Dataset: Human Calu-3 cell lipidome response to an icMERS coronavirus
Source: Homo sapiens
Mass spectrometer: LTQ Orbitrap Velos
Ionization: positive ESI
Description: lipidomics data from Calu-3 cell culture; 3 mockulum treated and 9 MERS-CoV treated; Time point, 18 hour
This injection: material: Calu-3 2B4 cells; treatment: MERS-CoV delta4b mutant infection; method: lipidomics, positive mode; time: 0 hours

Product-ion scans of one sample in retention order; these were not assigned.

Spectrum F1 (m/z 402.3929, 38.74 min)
84.9928 11
97.0526 25
115.0093 73
257.1010 13
269.0971 12
316.9882 18
317.9550 19
325.2635 12
358.3066 12
360.3925 12
376.2477 16
384.3545 55
385.2975 100
393.9552 14

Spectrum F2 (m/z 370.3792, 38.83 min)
106.0860 5
109.1013 4
116.9680 18
128.9536 6
195.0359 97
268.9512 5
300.3273 7
310.9930 5
329.0078 4
352.3572 100

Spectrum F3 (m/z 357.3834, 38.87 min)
123.0854 4
133.0206 5
183.0911 5
205.1873 5
243.1530 4
245.2466 6
272.9199 11
295.2746 5
312.3441 100
313.1305 10
329.3984 5
339.2949 14
340.0841 8
341.2613 5

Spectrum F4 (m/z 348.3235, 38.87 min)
105.8575 2
105.8984 2
128.9532 4
152.1398 2
164.9219 2
193.0632 2
220.7893 3
228.0340 2
230.1396 3
234.1604 2
258.1699 2
342.2359 2
348.3242 100

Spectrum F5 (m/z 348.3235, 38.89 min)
198.2004 13
203.0983 21
230.2840 26
237.2438 25
249.1378 29
263.0957 29
275.2559 14
279.2557 20
288.9465 24
304.2288 12
306.0386 21
330.2421 100
331.2642 56
332.3167 16

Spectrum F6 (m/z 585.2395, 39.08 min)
211.2590 21
340.0676 20
567.1962 12
568.2540 100

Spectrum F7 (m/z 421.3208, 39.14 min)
71.0646 11
84.9583 19
127.1045 42
128.0418 37
262.1638 11
275.1045 20
276.1749 79
277.1873 54
294.2103 23
295.3079 33
375.7016 13
376.3950 14
403.3444 100
404.4177 33

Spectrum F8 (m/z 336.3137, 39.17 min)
133.0352 22
173.1624 23
206.1485 32
206.8941 20
217.2594 39
250.9642 37
262.1885 21
269.2845 18
276.1410 60
279.1775 67
280.3228 26
283.9666 27
318.2649 77
319.3932 100

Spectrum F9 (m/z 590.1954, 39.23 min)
427.2754 5
489.5205 6
505.4742 6
526.4649 7
527.5688 6
531.5438 7
532.2076 8
543.7212 10
545.6786 9
553.4916 6
554.5298 11
571.6368 14
572.5384 31
573.4532 100

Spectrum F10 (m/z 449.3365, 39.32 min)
133.0575 7
165.0499 19
222.1011 10
291.1137 9
295.1782 10
347.3355 8
361.4172 6
389.4394 20
408.0316 6
413.3611 14
431.3629 100
432.4384 11
433.1367 10
449.3343 31

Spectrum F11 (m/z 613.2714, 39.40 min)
327.3464 42
339.7359 44
357.2058 47
358.0997 100
475.7843 47
492.3624 51
528.1696 67
537.6928 47
539.4453 62
553.4018 69
555.3434 52
594.9802 89
595.7004 81
596.5883 72

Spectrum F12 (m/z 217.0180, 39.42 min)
85.0937 5
110.9968 6
129.0362 31
130.0499 16
155.1114 93
157.0951 96
158.0211 12
161.0463 14
173.1277 91
185.1034 8
199.1363 100

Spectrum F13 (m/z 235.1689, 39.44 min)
111.1053 12
119.1245 11
123.1569 16
128.9156 31
139.1170 10
149.0904 10
161.0639 15
163.1310 14
177.1429 13
179.2066 54
193.0573 99
217.2232 100
218.2313 15
219.0065 11

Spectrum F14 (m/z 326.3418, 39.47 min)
174.8792 8
183.1413 7
242.2235 9
250.9663 100
252.2111 8
266.3273 13
267.1323 20
281.2872 9
285.1460 10
290.2603 10
291.3210 8
298.3670 25
308.3062 79
309.2178 31

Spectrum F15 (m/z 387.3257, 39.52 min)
173.0694 10
201.0475 100
202.0531 6
219.0670 8
331.2374 6
369.3136 16
370.3505 5

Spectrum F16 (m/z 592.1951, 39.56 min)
269.1885 13
503.4741 18
506.0239 22
507.2601 16
515.4630 17
531.6055 24
532.5031 18
533.6432 15
534.4689 16
545.7771 21
549.1699 25
573.8055 100
574.6497 81
575.4725 60

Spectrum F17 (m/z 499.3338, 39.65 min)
387.2083 14
443.2707 100
499.3337 14

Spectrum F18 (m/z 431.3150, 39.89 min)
98.9839 100
125.1327 15
128.9535 5
149.0232 29
208.9530 43
210.9502 28
320.9196 8
343.0174 6
361.0269 4

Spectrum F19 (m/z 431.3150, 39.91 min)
85.0949 15
99.1235 16
125.0186 69
141.1087 50
208.9352 12
273.2122 22
289.1281 25
291.2249 10
307.2293 59
318.9214 53
320.8954 100
343.1143 17
371.2475 13
413.3110 44

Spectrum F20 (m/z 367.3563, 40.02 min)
95.0852 82
97.1003 41
107.0842 34
109.1011 100
117.0545 59
123.1169 50
128.9532 64
150.0975 33
164.9192 30
166.8567 32
206.9945 33
244.9136 34
273.9701 35
367.3613 99

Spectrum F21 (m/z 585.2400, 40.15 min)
211.2025 39
299.2905 22
339.9985 17
349.8261 6
445.8307 10
446.5023 7
472.5325 10
500.1319 7
501.3802 6
525.2835 10
566.5644 9
567.6110 54
568.4261 100
576.2823 12

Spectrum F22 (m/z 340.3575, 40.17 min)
109.0354 26
123.1309 26
164.1600 27
182.1567 22
200.1772 23
255.1057 24
256.2466 26
270.2617 20
298.3251 25
305.1979 35
312.3532 29
322.2885 100
323.3747 94
325.0595 26

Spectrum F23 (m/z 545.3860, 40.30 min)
297.2342 11
359.1392 16
460.5536 18
469.1891 11
482.4207 11
485.3093 40
489.3177 15
502.4785 16
508.8764 22
509.5272 13
526.5720 12
527.3799 100
528.4349 59
536.3608 11

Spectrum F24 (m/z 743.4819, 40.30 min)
120.9659 91
184.0733 17
195.0029 7
285.2425 55
311.2581 99
313.2740 100
333.2415 7
335.2564 9
339.2892 62
361.2683 12
405.2013 42
431.2165 73
433.2323 70
459.2471 47

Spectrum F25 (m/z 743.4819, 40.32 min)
311.2966 6
313.2675 8
405.2515 31
431.2786 100
433.2509 84
459.3358 51
683.5519 4
725.6592 15

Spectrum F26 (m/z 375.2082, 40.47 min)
319.1259 100
320.2472 13
357.3113 8

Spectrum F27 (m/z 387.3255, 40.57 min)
173.0157 7
201.0740 100
202.0349 6
219.1596 10
243.1200 7
369.2435 10
387.3268 48

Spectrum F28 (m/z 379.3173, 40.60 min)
95.0852 6
109.1010 10
114.9364 5
120.8557 4
123.1166 8
128.9122 5
128.9539 6
137.1322 9
151.1470 6
168.8116 5
239.8693 4
284.9620 4
296.3318 5
379.3214 100

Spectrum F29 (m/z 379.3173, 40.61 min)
127.0892 4
137.0940 5
165.0873 8
193.2482 6
235.2351 6
239.2498 6
249.2411 9
253.2270 11
291.3385 9
309.2915 8
319.2057 8
337.1404 4
343.3160 15
361.3929 100

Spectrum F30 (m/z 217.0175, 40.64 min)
101.0641 6
129.0872 11
130.0587 7
155.1815 57
157.1414 51
159.1600 4
173.1488 68
189.2045 6
199.1565 100

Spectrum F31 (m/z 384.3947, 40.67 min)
145.1402 6
175.1985 6
197.1280 9
241.0516 7
272.2492 7
310.3824 45
323.3693 100
324.3412 8
337.1813 7
338.3086 9
339.6604 7
366.3297 54
367.3632 20
375.4336 7

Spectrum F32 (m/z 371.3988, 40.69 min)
116.9678 13
128.9537 7
129.0547 6
195.0360 100
196.0396 7
268.9492 9
310.9966 10
329.0065 8
355.0700 6

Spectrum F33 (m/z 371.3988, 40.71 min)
129.0673 18
143.0305 7
146.9767 15
195.0666 8
203.1539 8
241.1622 12
259.1691 63
295.1449 8
311.3197 8
329.0388 25
336.3899 7
353.2890 46
355.1780 100
356.1631 25

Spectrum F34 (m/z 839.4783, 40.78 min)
437.1936 33
438.2274 5
509.2274 72
510.1920 5
654.6946 7
754.5775 10
780.0666 4
805.7330 3
821.6798 7
839.4889 100

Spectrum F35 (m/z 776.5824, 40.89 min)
183.9547 100
577.6580 14
591.6497 25
758.5698 60
759.5459 8

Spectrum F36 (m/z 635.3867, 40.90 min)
345.1252 15
401.1873 84
429.2188 9
457.2505 100
523.2621 18
579.3229 30
635.3860 11

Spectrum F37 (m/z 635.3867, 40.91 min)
457.2810 32
513.4320 11
523.3861 6
579.3937 100

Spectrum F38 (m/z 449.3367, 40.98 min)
95.0847 69
123.1167 100
127.0316 53
155.1879 47
202.8970 42
371.1822 50

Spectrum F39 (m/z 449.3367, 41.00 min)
277.1573 8
295.3096 10
309.3117 10
319.3943 19
321.3779 8
371.2597 6
377.1914 9
387.2908 7
389.4730 8
393.4413 13
394.6618 9
405.4194 8
431.4189 100
432.3296 25

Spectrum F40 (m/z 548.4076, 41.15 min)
376.4639 4
394.4075 33
530.4206 100
531.4520 11

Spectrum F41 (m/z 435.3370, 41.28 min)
85.1159 30
127.0780 36
128.0816 25
141.0106 29
142.0018 21
276.1986 32
277.1843 24
291.2007 38
294.2740 19
295.1555 21
322.8530 30
375.4055 17
377.2643 22
417.4294 100

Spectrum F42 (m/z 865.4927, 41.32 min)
463.2843 43
509.2705 100
510.2938 11
527.3754 5
847.7136 9

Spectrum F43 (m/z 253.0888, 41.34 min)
59.0816 7
109.0845 4
132.9420 10
138.9050 4
175.2016 8
177.0486 5
193.0782 61
195.1658 25
203.2068 5
211.0850 72
217.1870 55
218.7493 6
235.1892 100

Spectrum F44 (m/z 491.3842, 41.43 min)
165.0965 9
323.2950 5
349.2974 6
392.3117 8
406.1464 7
417.3904 5
431.3658 26
433.4384 10
435.4308 5
437.4760 5
445.5219 6
447.3131 6
473.4867 100
474.5728 14

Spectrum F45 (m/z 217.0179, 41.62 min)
111.1021 4
115.1029 5
128.9831 8
130.0140 19
155.0386 55
157.0278 100
157.9768 13
173.0451 84
174.1130 4
175.0771 5
175.9478 7
199.1281 66

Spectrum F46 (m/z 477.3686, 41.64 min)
193.1620 6
337.3093 7
373.4160 6
375.4185 7
376.3561 5
389.2809 7
391.9933 6
417.3773 13
419.4733 10
421.2702 7
431.4517 6
452.3253 7
459.5262 100
460.5090 43

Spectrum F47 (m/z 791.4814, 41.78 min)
124.9375 12
142.9482 4
176.9924 5
184.0734 9
198.9745 3
435.1877 22
437.2048 1
453.1989 27
463.2199 24
479.2175 2
481.2297 26
509.2221 3
537.2521 2
791.4798 100

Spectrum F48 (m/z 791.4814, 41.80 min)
435.2134 60
436.1541 6
453.2210 7
463.2607 55
464.3652 14
481.3934 7
605.6618 12
606.6861 100
773.7033 7
774.6495 4

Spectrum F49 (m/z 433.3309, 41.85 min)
85.0496 59
99.0144 21
127.0235 86
141.0382 98
148.9320 13
275.0414 93
288.3341 13
289.1240 100
293.1696 52
307.1760 43

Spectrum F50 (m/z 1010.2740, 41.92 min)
340.0236 14
608.3692 4
635.6527 6
636.3447 100
637.1381 5
654.3830 52
867.7016 5
923.6431 4
925.6809 5

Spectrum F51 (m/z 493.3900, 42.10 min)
265.2650 7
270.3146 7
319.3148 8
349.2862 34
350.1722 14
419.4311 16
433.4272 11
434.3578 12
448.4608 20
449.2777 7
457.5185 38
465.3991 9
475.5088 100
485.4020 19

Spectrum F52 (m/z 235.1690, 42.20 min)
123.0302 8
128.9573 9
131.1202 5
149.1174 8
151.1789 8
179.1499 31
189.1999 23
192.9966 52
194.1765 10
207.1628 17
217.1501 100

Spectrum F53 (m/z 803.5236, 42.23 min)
135.1174 7
155.0106 7
184.0733 100
185.0787 8
205.2329 5
265.2530 7
269.2286 7
311.2372 15
333.1936 5
339.2890 83
385.2735 23
416.2184 5
491.5338 5
601.8647 7

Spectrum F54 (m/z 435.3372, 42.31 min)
98.9840 100
109.1012 14
128.9533 20
149.0233 90
150.0265 66
151.0280 29
173.9621 9
189.1207 9
210.9518 25
343.2440 9
345.9427 9
369.3492 14
377.3787 14
393.4078 15

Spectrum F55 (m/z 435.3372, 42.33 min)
85.0228 42
99.1315 27
127.0445 51
128.0844 49
141.0404 64
142.1417 66
275.0966 27
276.1323 53
277.1723 71
290.1499 53
291.1737 92
308.1867 31
322.9651 34
417.3736 100

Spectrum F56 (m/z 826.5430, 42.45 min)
150.1497 5
184.0732 100
205.2009 6
222.0137 49
268.1471 5
343.9948 5
451.3142 6
605.5497 20
627.5334 11
755.3975 5

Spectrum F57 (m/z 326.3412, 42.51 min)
174.9642 5
181.0263 3
183.1323 3
240.9811 3
251.0128 47
253.2460 4
266.0604 5
267.1758 8
268.0229 4
291.3368 6
298.2713 3
308.2783 25
309.2563 11
326.3457 100

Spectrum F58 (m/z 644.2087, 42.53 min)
225.1285 16
355.1446 15
357.1495 25
371.1473 24
372.2007 21
373.2050 49
447.2834 17
595.2405 100
607.4625 11
609.1813 30
625.6481 33
626.6693 22
627.5504 25
635.3992 27

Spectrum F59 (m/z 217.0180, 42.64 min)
110.9121 18
114.1448 5
119.0978 7
157.1524 73
173.1299 100
175.2155 22
176.0214 5
187.2257 6
189.2180 14
199.1678 57
199.9486 8

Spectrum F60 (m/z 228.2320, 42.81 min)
86.1213 9
88.0742 24
116.0813 21
129.1320 15
142.1044 8
167.1955 14
168.1950 21
170.1592 26
171.1927 11
182.1750 9
185.2307 10
186.1794 31
210.2374 100
212.2579 14

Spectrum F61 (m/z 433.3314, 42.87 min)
85.0239 38
99.1224 18
127.0359 64
141.0284 84
148.9323 15
275.0894 100
287.9872 4
289.0881 98
293.2287 26
307.1632 27

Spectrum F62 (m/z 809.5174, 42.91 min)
106.0781 5
146.9819 9
178.0342 5
184.0733 100
185.0783 7
305.9246 5
336.6914 5
376.9761 5
505.6108 6
626.5610 6

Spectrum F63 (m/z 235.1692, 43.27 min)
95.0958 11
97.0106 11
109.0973 25
121.1326 12
124.9430 12
151.1841 24
163.1484 30
165.0954 12
175.1712 33
176.1906 28
177.0099 34
189.2198 20
193.0581 100
207.2548 20

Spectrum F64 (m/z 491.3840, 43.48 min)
125.0288 9
154.9575 16
391.3613 7
407.1114 7
417.4280 12
431.4922 24
433.4764 13
445.4480 15
446.3512 13
455.4934 9
461.5205 8
473.4948 100
474.3936 28
483.3706 8

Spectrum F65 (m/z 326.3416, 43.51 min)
154.1926 11
174.9498 18
194.1914 9
208.1036 6
239.1793 8
251.0751 100
266.0388 10
267.1248 16
281.1876 13
282.9318 10
290.3580 7
298.2710 7
309.3658 33
318.3661 13

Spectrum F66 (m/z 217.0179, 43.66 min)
83.0742 7
111.1334 10
115.0937 4
130.0163 11
131.0783 4
153.0576 7
155.1067 78
157.1317 60
158.0583 8
159.0066 8
161.1512 10
173.1161 100
176.1497 20
199.1637 66

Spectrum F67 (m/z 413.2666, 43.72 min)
111.1321 11
189.1222 9
255.2245 15
269.2222 23
297.2058 8
301.1900 88
302.2220 7
353.2575 16
355.0635 11
370.0248 7
377.4469 9
385.7356 11
395.4322 100
396.3732 13

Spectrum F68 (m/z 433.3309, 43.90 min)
85.0372 26
99.0408 12
127.0190 47
141.0409 55
148.9588 23
275.0969 100
289.0782 93
293.1438 11
307.1756 12

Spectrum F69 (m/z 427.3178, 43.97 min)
111.0196 6
128.9794 14
185.0695 11
188.9601 4
217.1259 11
269.1540 80
297.2855 7
315.3418 25
365.3581 8
391.4161 5
409.3146 100
410.3462 13

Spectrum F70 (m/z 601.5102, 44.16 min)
270.2192 4
313.2608 52
314.2724 100
315.2381 54
583.7338 5

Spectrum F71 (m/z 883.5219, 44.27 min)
203.0526 7
265.0086 6
283.0188 100
284.0222 29
285.0231 20
313.2731 5
314.2759 6

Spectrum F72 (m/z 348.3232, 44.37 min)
151.1827 28
156.1682 44
206.8145 33
230.2428 65
235.1908 32
272.1623 64
278.2232 26
288.2820 28
291.2603 46
306.2139 36
312.7047 68
330.2544 100
331.3249 80
340.2781 77

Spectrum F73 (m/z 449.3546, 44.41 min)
85.0445 36
86.0496 20
99.0357 20
141.0287 84
142.0732 63
143.1335 13
289.1893 23
290.2215 45
291.1307 55
307.1464 28
308.1588 80
309.1508 100
389.3259 11
431.4651 70

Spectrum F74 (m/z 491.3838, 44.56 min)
179.2287 5
193.1978 6
308.2462 5
347.7195 6
402.2619 7
421.4610 7
429.4026 8
431.5257 17
433.1649 5
445.5413 9
446.4759 27
455.4915 5
473.5321 100
483.0040 8

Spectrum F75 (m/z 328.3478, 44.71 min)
171.0634 17
174.9901 9
251.0533 65
253.0470 100
253.8365 10
255.2279 11
268.3014 37
269.1544 11
283.2882 11
292.2713 7
293.2453 7
310.2615 38
311.2137 23
312.0786 12

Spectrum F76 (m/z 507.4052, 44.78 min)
151.0395 5
253.1630 8
281.1963 5
329.4042 19
352.2362 5
409.4148 11
425.2937 7
447.4075 9
448.4251 5
449.2324 11
461.5533 7
465.4541 6
489.4380 100
490.4875 18

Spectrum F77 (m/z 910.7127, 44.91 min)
283.0642 37
285.1338 22
519.3889 16
627.4808 21
628.6126 25
647.6405 18
648.6431 51
649.5844 96
650.6874 100
651.6006 20
748.6073 28
809.9597 24
823.5145 26
892.5876 37

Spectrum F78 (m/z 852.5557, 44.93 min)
184.0073 100
504.3711 7
653.7673 39
667.6389 5
693.7187 5
697.6816 5
754.6672 10
765.5139 43
781.7704 6
793.7076 35
794.6182 5
822.0276 6
834.6970 41
841.9019 5

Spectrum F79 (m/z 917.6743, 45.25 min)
469.3434 64
470.3455 100
471.3382 65

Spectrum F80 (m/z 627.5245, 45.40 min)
186.0743 4
241.2493 4
269.2990 7
270.2804 4
339.3043 48
340.3353 100
341.2971 61
370.3487 4
469.3930 5
569.3996 7
609.5891 6
610.5761 4

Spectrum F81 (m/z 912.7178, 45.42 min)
284.9410 19
557.4891 16
572.7484 14
650.4486 16
651.5248 26
652.6479 22
653.4824 22
825.6938 100
826.4072 13
827.5978 65
854.8877 18
883.9769 22
894.6900 24
895.6862 38

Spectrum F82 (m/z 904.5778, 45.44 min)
286.9714 100
288.0907 26
605.7312 23
625.5543 24
626.5529 18
784.5416 13
803.9182 14
817.7625 40
819.8358 11
844.6849 24
845.7819 18
886.0723 28
887.0660 36
887.8157 27

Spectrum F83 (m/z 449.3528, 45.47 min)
85.0450 41
86.0519 17
99.0175 31
100.0325 16
141.0330 100
142.0449 82
143.0931 18
289.1456 33
290.1770 79
291.1507 81
307.1605 13
308.1757 50
309.1746 55
431.5276 13

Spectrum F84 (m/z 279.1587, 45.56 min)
123.1130 5
149.0302 24
166.9998 13
205.0611 100
223.1419 5
233.2915 5
261.2225 49

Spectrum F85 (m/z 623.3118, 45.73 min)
267.1919 64
322.0034 28
567.3867 8
604.6155 10
606.1612 100

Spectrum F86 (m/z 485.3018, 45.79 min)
177.0002 7
233.1852 9
262.2542 14
359.2738 10
408.4429 6
411.4156 7
425.8567 10
427.4382 15
429.3746 6
449.3842 11
458.2050 9
467.5009 100
468.5121 38
476.3566 10

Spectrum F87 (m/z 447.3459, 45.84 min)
85.0702 25
99.0742 22
141.0778 88
148.9287 4
289.0992 100
307.2112 44

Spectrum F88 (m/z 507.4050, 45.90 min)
253.1412 9
271.1259 11
307.3499 4
409.4285 10
447.3797 12
448.4034 8
449.4786 17
450.4878 5
489.4300 100
490.4023 20
498.7616 9

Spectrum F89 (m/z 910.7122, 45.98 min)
369.3229 7
629.5569 8
630.2542 4
650.7091 4
651.6733 100
701.5489 9
712.7610 9
723.6484 7
724.7534 6
791.7040 7
825.6404 9
826.6633 6
893.9161 18

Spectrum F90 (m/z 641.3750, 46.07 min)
146.9817 100
156.0969 7
170.9738 7
252.7991 6
263.8711 7
277.7818 6
304.7763 7
413.2052 7
495.4413 63
499.1432 7
517.4233 73

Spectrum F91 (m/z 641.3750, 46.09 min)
469.3708 11
495.5294 14
517.5279 100
540.5134 5
623.5674 13
624.6359 11
